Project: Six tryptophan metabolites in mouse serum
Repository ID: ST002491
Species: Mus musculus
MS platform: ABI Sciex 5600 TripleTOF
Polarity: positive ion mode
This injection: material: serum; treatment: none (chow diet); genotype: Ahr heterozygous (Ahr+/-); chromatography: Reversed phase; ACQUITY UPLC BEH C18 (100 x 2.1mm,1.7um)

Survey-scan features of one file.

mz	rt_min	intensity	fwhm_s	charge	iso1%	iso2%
328.096	10.71	6.5e3	8	-	-	-
320.243	10.71	6.1e3	8	1	18	-
313.139	10.71	2.2e3	8	-	-	-
369.123	10.71	2.0e3	13	-	-	-
786.598	10.75	2.0e3	10	-	-	-
520.307	10.79	3.6e3	13	-	-	-
522.286	10.79	2.4e3	13	-	-	-
464.281	10.84	8.1e3	13	1	26	13
482.291	10.84	2.5e3	13	-	-	-
441.208	10.97	4.0e3	8	-	-	-
213.148	10.97	3.3e3	8	-	-	-
253.141	10.97	2.4e3	8	-	-	-
462.266	11.01	5.7e4	16	1	30	-
480.277	11.01	4.2e4	16	1	34	9
538.279	11.01	3.0e4	16	1	27	10
560.261	11.01	7.8e3	18	1	29	10
569.209	11.01	5.2e3	18	1	45	20
373.273	11.05	5.9e4	8	1	26	-
516.298	11.05	5.1e4	10	1	30	9
498.287	11.05	4.8e4	16	1	27	12
355.263	11.05	2.4e4	8	1	30	-
391.283	11.05	1.0e4	8	1	28	-
431.276	11.05	9.0e3	8	1	30	-
533.324	11.05	6.6e3	10	1	28	12
977.493	11.05	3.3e3	10	-	-	-
554.245	11.05	2.6e3	18	1	31	21
337.252	11.05	2.1e3	8	1	28	-
397.182	11.10	1.8e4	16	1	18	4
467.152	11.18	6.5e3	13	-	-	-
251.127	11.18	2.7e3	16	-	-	-
466.316	11.18	2.3e3	10	-	-	-
375.201	11.18	2.0e3	21	-	-	-
373.273	11.27	1.7e4	10	1	24	-
239.125	11.27	6.6e3	8	-	-	-
369.188	11.40	9.0e3	16	1	19	-
329.195	11.40	3.0e3	13	1	24	-
325.162	11.40	2.8e3	13	-	-	-
311.146	11.40	2.6e3	8	-	-	-
353.246	11.44	4.5e4	8	1	22	-
389.268	11.44	4.5e4	8	1	21	-
